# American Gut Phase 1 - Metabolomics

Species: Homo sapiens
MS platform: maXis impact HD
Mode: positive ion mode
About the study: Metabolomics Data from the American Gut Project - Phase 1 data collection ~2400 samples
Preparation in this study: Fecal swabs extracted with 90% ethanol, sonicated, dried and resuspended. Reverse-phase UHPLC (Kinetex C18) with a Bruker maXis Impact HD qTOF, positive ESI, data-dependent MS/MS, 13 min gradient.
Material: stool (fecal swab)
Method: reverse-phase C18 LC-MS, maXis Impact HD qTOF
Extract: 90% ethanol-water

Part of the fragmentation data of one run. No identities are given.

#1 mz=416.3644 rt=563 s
peak_mz: [83.086, 150.067, 151.075, 152.058, 153.055, 153.091, 165.093, 178.092, 189.091, 191.107, 205.123, 414.371, 414.430, 416.364]
height: [0.044, 0.178, 0.869, 0.042, 0.032, 0.061, 0.046, 0.035, 0.038, 0.183, 0.059, 0.092, 0.035, 1.000]

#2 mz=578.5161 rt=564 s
peak_mz: [130.024, 157.111, 165.089, 283.283, 296.248, 299.263, 515.439, 517.429, 518.437, 522.492, 575.367, 575.416, 576.422, 578.508]
height: [0.185, 0.185, 0.275, 0.196, 0.196, 0.196, 0.280, 0.381, 0.249, 0.233, 0.217, 0.815, 0.344, 1.000]

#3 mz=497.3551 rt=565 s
peak_mz: [98.984, 116.996, 133.023, 187.034, 203.125, 218.999, 267.169, 435.359, 453.331, 454.339, 457.340, 494.571, 495.570, 497.359]
height: [1.000, 0.073, 0.106, 0.079, 0.050, 0.057, 0.095, 0.216, 0.128, 0.074, 0.219, 0.298, 0.220, 0.309]

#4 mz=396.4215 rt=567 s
peak_mz: [97.065, 131.085, 149.099, 163.116, 163.144, 193.190, 200.146, 239.154, 265.117, 284.295, 301.290, 378.327, 394.209, 396.418]
height: [0.074, 0.049, 0.047, 0.040, 0.039, 0.059, 0.059, 0.076, 0.051, 0.086, 0.056, 0.045, 0.047, 1.000]

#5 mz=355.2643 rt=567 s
peak_mz: [95.088, 119.087, 133.100, 135.119, 147.117, 160.114, 187.154, 201.167, 211.155, 247.170, 250.261, 298.114, 338.342, 355.260]
height: [0.073, 0.101, 0.073, 0.079, 0.079, 0.081, 0.112, 0.073, 0.065, 0.079, 0.073, 0.079, 0.070, 1.000]

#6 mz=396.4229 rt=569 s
peak_mz: [97.068, 124.117, 125.129, 128.125, 144.137, 175.120, 204.131, 217.197, 276.078, 353.163, 378.318, 394.149, 394.330, 396.419]
height: [0.023, 0.017, 0.025, 0.026, 0.091, 0.021, 0.028, 0.023, 0.024, 0.021, 0.022, 0.022, 0.024, 1.000]

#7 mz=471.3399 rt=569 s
peak_mz: [104.992, 171.011, 173.026, 189.072, 206.084, 266.274, 299.257, 363.179, 375.406, 428.385, 437.109, 468.418, 469.548, 471.335]
height: [0.061, 0.061, 0.100, 0.081, 0.056, 0.069, 0.066, 0.059, 0.074, 0.189, 0.064, 0.100, 0.081, 1.000]

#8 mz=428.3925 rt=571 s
peak_mz: [84.088, 95.086, 135.115, 149.091, 165.089, 174.145, 177.087, 205.119, 219.135, 233.151, 317.242, 345.292, 401.342, 428.391]
height: [0.171, 0.171, 0.130, 0.155, 0.770, 0.137, 0.180, 0.376, 0.165, 0.137, 0.149, 0.161, 0.208, 1.000]

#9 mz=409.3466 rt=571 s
peak_mz: [79.055, 83.087, 97.063, 98.987, 109.066, 122.070, 133.103, 135.115, 173.101, 175.108, 177.106, 299.227, 391.347, 409.345]
height: [0.072, 0.127, 0.075, 0.136, 0.081, 0.072, 0.130, 0.072, 0.072, 0.084, 0.090, 0.087, 0.078, 1.000]

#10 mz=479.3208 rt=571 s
peak_mz: [98.984, 115.075, 124.936, 204.917, 267.174, 268.176, 282.793, 311.138, 431.354, 435.360, 441.808, 476.281, 477.433, 479.323]
height: [1.000, 0.041, 0.076, 0.037, 0.125, 0.069, 0.041, 0.061, 0.061, 0.250, 0.057, 0.048, 0.052, 0.568]

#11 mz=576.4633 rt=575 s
peak_mz: [143.073, 278.208, 334.230, 501.025, 511.376, 517.432, 518.412, 526.511, 532.286, 573.304, 573.392, 573.451, 573.511, 576.462]
height: [0.086, 0.094, 0.115, 0.110, 0.164, 0.137, 0.089, 0.089, 0.089, 0.131, 0.214, 0.158, 0.102, 1.000]

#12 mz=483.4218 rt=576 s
peak_mz: [98.985, 175.110, 179.098, 228.227, 256.264, 357.280, 371.295, 436.370, 439.315, 480.325, 480.513, 481.260, 481.416, 481.523]
height: [0.113, 0.097, 0.100, 0.139, 0.132, 0.171, 0.165, 0.097, 0.145, 0.203, 1.000, 0.342, 0.152, 0.558]

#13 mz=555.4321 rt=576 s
peak_mz: [87.043, 121.099, 124.087, 157.126, 264.265, 265.269, 282.280, 283.275, 300.292, 312.249, 330.262, 375.402, 553.451, 555.436]
height: [0.092, 0.114, 0.221, 0.136, 0.337, 0.094, 0.315, 0.112, 0.154, 0.149, 0.097, 0.097, 0.094, 1.000]

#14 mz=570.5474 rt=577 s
peak_mz: [123.115, 177.170, 254.294, 266.283, 268.262, 284.294, 285.297, 302.311, 534.531, 535.532, 552.535, 553.547, 554.542, 570.546]
height: [0.055, 0.055, 0.036, 0.261, 0.052, 0.310, 0.064, 0.057, 0.190, 0.115, 0.533, 0.119, 0.037, 1.000]

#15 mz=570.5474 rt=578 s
peak_mz: [81.071, 198.138, 237.219, 254.278, 266.284, 267.289, 268.260, 284.295, 285.292, 534.522, 552.533, 553.542, 568.416, 570.550]
height: [0.068, 0.067, 0.054, 0.055, 0.129, 0.092, 0.127, 0.309, 0.071, 0.127, 0.438, 0.219, 0.062, 1.000]

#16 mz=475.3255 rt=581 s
peak_mz: [98.985, 239.234, 251.042, 267.127, 267.172, 313.269, 330.320, 431.353, 435.367, 472.328, 472.410, 473.305, 473.341, 473.494]
height: [1.000, 0.182, 0.129, 0.087, 0.100, 0.350, 0.097, 0.474, 0.237, 0.158, 0.097, 0.163, 0.095, 0.100]

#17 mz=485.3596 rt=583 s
peak_mz: [99.117, 104.993, 119.007, 120.008, 149.135, 205.115, 217.198, 308.152, 400.356, 411.313, 426.814, 430.369, 470.413, 485.360]
height: [0.054, 0.134, 0.180, 0.048, 0.064, 0.039, 0.064, 0.037, 0.048, 0.058, 0.043, 0.058, 0.060, 1.000]

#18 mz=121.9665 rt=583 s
peak_mz: [105.070, 121.967]
height: [0.047, 1.000]

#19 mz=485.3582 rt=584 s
peak_mz: [104.993, 133.083, 187.038, 273.180, 286.245, 412.281, 413.245, 418.144, 430.360, 443.211, 482.509, 482.554, 483.377, 485.358]
height: [0.076, 0.036, 0.056, 0.043, 0.034, 0.047, 0.059, 0.045, 0.034, 0.041, 0.036, 0.043, 0.054, 1.000]

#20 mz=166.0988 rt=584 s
peak_mz: [83.056, 109.104, 124.087, 125.063, 125.090, 166.096]
height: [0.027, 0.039, 0.562, 0.041, 0.093, 1.000]

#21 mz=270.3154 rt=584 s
peak_mz: [101.072, 135.104, 214.097, 230.140, 270.314]
height: [0.019, 0.027, 0.032, 0.024, 1.000]

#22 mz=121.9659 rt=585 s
peak_mz: [121.068, 121.090, 121.967]
height: [0.054, 0.061, 1.000]

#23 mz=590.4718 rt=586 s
peak_mz: [121.108, 291.274, 339.283, 348.265, 419.211, 530.448, 552.492, 587.389, 587.440, 587.510, 588.397, 588.508, 588.560, 590.472]
height: [0.074, 0.074, 0.065, 0.116, 0.061, 0.076, 0.063, 0.111, 0.183, 0.192, 0.146, 0.170, 0.065, 1.000]

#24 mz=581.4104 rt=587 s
peak_mz: [81.032, 101.073, 149.103, 187.144, 211.085, 213.167, 235.159, 316.056, 421.356, 452.415, 530.368, 578.439, 579.389, 581.413]
height: [0.130, 0.066, 0.072, 0.042, 0.085, 0.050, 0.058, 0.048, 0.056, 0.079, 0.043, 0.144, 0.042, 1.000]

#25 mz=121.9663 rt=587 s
peak_mz: [82.050, 105.069, 120.057, 121.966]
height: [0.060, 0.045, 0.051, 1.000]

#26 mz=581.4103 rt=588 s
peak_mz: [87.043, 131.090, 165.091, 185.129, 186.136, 211.092, 298.292, 424.204, 472.879, 546.530, 564.528, 578.440, 579.250, 581.411]
height: [0.028, 0.038, 0.030, 0.032, 0.032, 0.029, 0.041, 0.037, 0.030, 0.043, 0.039, 0.042, 0.044, 1.000]

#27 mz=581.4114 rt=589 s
peak_mz: [237.065, 267.156, 282.280, 293.196, 393.412, 455.243, 472.104, 558.022, 578.429, 578.500, 579.347, 579.509, 579.905, 581.411]
height: [0.071, 0.057, 0.051, 0.047, 0.044, 0.052, 0.044, 0.060, 0.044, 0.062, 0.083, 0.053, 0.056, 1.000]

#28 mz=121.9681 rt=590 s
peak_mz: [100.060, 103.956, 121.965]
height: [0.107, 0.135, 1.000]

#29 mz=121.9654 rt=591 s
peak_mz: [103.953, 121.966]
height: [0.035, 1.000]

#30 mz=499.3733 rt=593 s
peak_mz: [83.087, 87.049, 98.983, 133.023, 169.194, 184.118, 222.954, 283.279, 399.252, 437.219, 457.348, 497.270, 497.421, 499.373]
height: [0.072, 0.072, 0.063, 0.246, 0.068, 0.077, 0.090, 0.065, 0.070, 0.063, 0.172, 0.079, 0.131, 1.000]

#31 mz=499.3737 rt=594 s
peak_mz: [101.071, 121.014, 130.064, 133.023, 134.023, 155.013, 271.315, 352.260, 451.383, 457.351, 496.332, 496.589, 497.432, 499.375]
height: [0.051, 0.049, 0.057, 0.446, 0.049, 0.053, 0.057, 0.047, 0.047, 0.051, 0.066, 0.047, 0.060, 1.000]

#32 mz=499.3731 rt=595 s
peak_mz: [128.042, 133.022, 134.032, 483.447, 497.234, 499.375]
height: [0.064, 0.415, 0.064, 0.048, 0.120, 1.000]

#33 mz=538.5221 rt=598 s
peak_mz: [82.069, 83.086, 189.163, 264.269, 265.275, 281.291, 282.280, 477.384, 499.359, 502.455, 520.464, 520.515, 521.513, 536.518]
height: [0.152, 0.066, 0.069, 1.000, 0.227, 0.081, 0.522, 0.087, 0.104, 0.087, 0.096, 0.433, 0.113, 0.093]

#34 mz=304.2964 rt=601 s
peak_mz: [80.051, 91.054, 113.059, 148.937, 211.193, 212.235, 302.308, 304.300]
height: [0.036, 0.017, 0.009, 0.012, 0.010, 0.012, 0.020, 1.000]

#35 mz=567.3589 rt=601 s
peak_mz: [191.159, 260.157, 264.265, 311.292, 414.333, 457.287, 499.376, 500.284, 500.375, 501.383, 564.374, 565.305, 565.569, 567.364]
height: [0.070, 0.070, 0.085, 0.083, 0.063, 0.073, 1.000, 0.070, 0.250, 0.078, 0.080, 0.092, 0.107, 0.211]

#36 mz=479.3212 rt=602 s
peak_mz: [95.084, 98.984, 99.987, 124.939, 145.101, 157.126, 234.096, 294.157, 358.239, 431.351, 432.354, 464.511, 477.395, 479.323]
height: [0.039, 0.052, 0.036, 0.056, 0.040, 0.038, 0.054, 0.039, 0.051, 0.054, 0.070, 0.038, 0.051, 1.000]

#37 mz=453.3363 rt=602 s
peak_mz: [157.120, 181.117, 187.037, 188.044, 189.166, 205.044, 264.183, 300.181, 323.274, 414.383, 424.367, 451.203, 451.428, 453.330]
height: [0.100, 0.084, 0.676, 0.165, 0.104, 0.100, 0.117, 0.065, 0.071, 0.071, 0.081, 0.058, 0.123, 1.000]

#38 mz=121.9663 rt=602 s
peak_mz: [95.062, 121.966]
height: [0.032, 1.000]

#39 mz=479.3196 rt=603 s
peak_mz: [85.104, 90.978, 98.982, 213.138, 273.074, 273.180, 283.171, 311.138, 312.144, 373.709, 431.341, 432.274, 477.287, 479.318]
height: [0.090, 0.067, 0.155, 0.072, 0.062, 0.095, 0.100, 0.204, 0.062, 0.076, 0.125, 0.072, 0.076, 1.000]

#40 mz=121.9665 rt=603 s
peak_mz: [83.062, 121.966]
height: [0.039, 1.000]

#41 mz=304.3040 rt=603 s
peak_mz: [80.052, 85.102, 91.056, 109.100, 132.094, 136.035, 168.038, 170.033, 213.244, 249.067, 258.102, 278.758, 302.304]
height: [1.000, 0.529, 0.309, 0.426, 0.265, 0.412, 0.368, 0.588, 0.353, 0.368, 0.485, 0.279, 0.368]

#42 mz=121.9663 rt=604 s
peak_mz: [103.955, 121.966]
height: [0.025, 1.000]

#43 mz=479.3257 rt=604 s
peak_mz: [97.102, 98.986, 124.938, 133.091, 137.061, 167.077, 282.283, 311.135, 360.226, 431.345, 433.363, 476.397, 477.313, 479.323]
height: [0.038, 0.066, 0.076, 0.049, 0.038, 0.068, 0.056, 0.131, 0.038, 0.062, 0.047, 0.054, 0.057, 1.000]

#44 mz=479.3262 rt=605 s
peak_mz: [98.984, 124.939, 139.074, 161.056, 228.234, 266.977, 283.179, 378.112, 431.349, 435.354, 445.501, 477.217, 477.406, 479.325]
height: [0.149, 0.103, 0.027, 0.027, 0.029, 0.034, 0.028, 0.043, 0.031, 0.062, 0.037, 0.033, 0.064, 1.000]

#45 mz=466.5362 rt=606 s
peak_mz: [98.987, 107.084, 145.102, 167.066, 168.037, 185.132, 191.172, 230.251, 349.163, 405.251, 428.995, 463.404, 464.387, 466.532]
height: [0.132, 0.055, 0.048, 0.081, 0.053, 0.079, 0.097, 0.053, 0.048, 0.046, 0.046, 0.062, 0.081, 1.000]

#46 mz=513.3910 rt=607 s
peak_mz: [128.067, 133.021, 134.026, 147.029, 151.031, 163.996, 271.151, 447.236, 465.309, 505.307, 510.332, 510.399, 511.363, 513.387]
height: [0.096, 0.151, 0.068, 0.080, 0.132, 0.084, 0.064, 0.090, 0.106, 0.061, 0.125, 0.158, 0.064, 1.000]

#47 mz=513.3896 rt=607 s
peak_mz: [128.070, 133.019, 147.039, 148.046, 165.131, 167.141, 283.257, 299.164, 457.333, 481.277, 500.367, 511.303, 511.430, 513.386]
height: [0.072, 0.031, 0.095, 0.042, 0.048, 0.041, 0.114, 0.038, 0.062, 0.050, 0.062, 0.034, 0.033, 1.000]

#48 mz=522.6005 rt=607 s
peak_mz: [124.938, 133.098, 250.183, 267.278, 299.064, 394.233, 478.405, 479.321, 479.425, 507.379, 509.397, 519.572, 520.396, 522.597]
height: [0.108, 0.038, 0.035, 0.046, 0.033, 0.035, 0.030, 0.291, 0.036, 0.041, 0.035, 0.032, 0.038, 1.000]

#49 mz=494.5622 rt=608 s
peak_mz: [90.975, 133.099, 149.098, 212.244, 271.154, 297.232, 317.171, 451.402, 453.332, 454.345, 457.344, 479.318, 492.547, 494.561]
height: [0.056, 0.059, 0.072, 0.064, 0.069, 0.056, 0.064, 0.056, 0.059, 0.131, 0.108, 0.056, 0.138, 1.000]

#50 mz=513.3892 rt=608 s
peak_mz: [83.014, 83.064, 128.073, 133.021, 147.016, 147.039, 256.262, 343.019, 411.282, 427.352, 469.311, 510.548, 511.311, 513.387]
height: [0.041, 0.041, 0.042, 0.184, 0.040, 0.275, 0.129, 0.044, 0.035, 0.035, 0.042, 0.038, 0.037, 1.000]

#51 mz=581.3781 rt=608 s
peak_mz: [87.043, 101.072, 123.116, 131.086, 147.035, 210.107, 407.212, 453.399, 513.386, 514.396, 528.481, 567.513, 578.536, 579.494]
height: [0.083, 0.107, 0.136, 0.077, 0.089, 0.080, 0.098, 0.074, 1.000, 0.172, 0.101, 0.192, 0.124, 0.086]

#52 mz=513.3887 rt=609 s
peak_mz: [87.047, 95.088, 147.038, 148.071, 165.049, 229.062, 311.168, 411.322, 466.388, 511.240, 511.286, 511.406, 511.573, 513.387]
height: [0.019, 0.019, 0.209, 0.022, 0.024, 0.019, 0.020, 0.023, 0.025, 0.023, 0.019, 0.055, 0.023, 1.000]

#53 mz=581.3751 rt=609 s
peak_mz: [147.039, 197.137, 199.166, 213.162, 214.126, 229.152, 411.328, 477.367, 513.396, 514.390, 537.554, 567.473, 578.467, 581.381]
height: [0.419, 0.117, 0.094, 0.123, 0.094, 0.097, 0.130, 0.091, 1.000, 0.370, 0.091, 0.110, 0.104, 0.354]

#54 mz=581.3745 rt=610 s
peak_mz: [109.104, 123.094, 133.027, 147.038, 173.132, 287.174, 429.403, 513.390, 514.396, 515.404, 578.466, 579.353, 579.504, 581.380]
height: [0.066, 0.072, 0.072, 0.405, 0.064, 0.064, 0.076, 1.000, 0.482, 0.093, 0.138, 0.117, 0.064, 0.385]

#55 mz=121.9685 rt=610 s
peak_mz: [103.959, 121.965]
height: [0.050, 1.000]

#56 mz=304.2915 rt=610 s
peak_mz: [80.051, 81.054, 163.972, 168.035, 212.238, 302.139, 302.267]
height: [1.000, 0.173, 0.233, 0.233, 0.211, 0.218, 0.143]

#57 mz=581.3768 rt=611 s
peak_mz: [87.044, 147.041, 159.110, 266.025, 405.789, 425.332, 513.391, 513.476, 514.392, 515.383, 567.507, 578.401, 579.339, 581.378]
height: [0.083, 0.160, 0.064, 0.062, 0.058, 0.060, 1.000, 0.056, 0.499, 0.102, 0.068, 0.081, 0.121, 0.245]

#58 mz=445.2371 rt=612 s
peak_mz: [127.172, 179.101, 220.104, 264.138, 267.057, 283.258, 299.318, 399.234, 400.228, 405.213, 443.293, 443.328, 443.391, 445.238]
height: [0.040, 0.065, 0.078, 0.068, 0.070, 0.083, 0.070, 0.135, 0.045, 0.062, 0.238, 0.373, 0.052, 1.000]

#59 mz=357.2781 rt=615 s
peak_mz: [81.074, 101.056, 105.072, 143.081, 163.147, 175.148, 187.146, 195.145, 247.171, 289.140, 291.157, 355.234, 355.287, 357.277]
height: [0.090, 0.093, 0.173, 0.090, 0.090, 0.106, 0.090, 0.090, 0.186, 0.135, 0.093, 0.099, 0.179, 1.000]

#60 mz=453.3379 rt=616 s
peak_mz: [180.063, 187.036, 188.042, 391.197, 432.351, 436.360, 451.279, 451.408, 453.333]
height: [0.106, 0.645, 0.061, 0.092, 0.055, 0.055, 0.075, 0.061, 1.000]
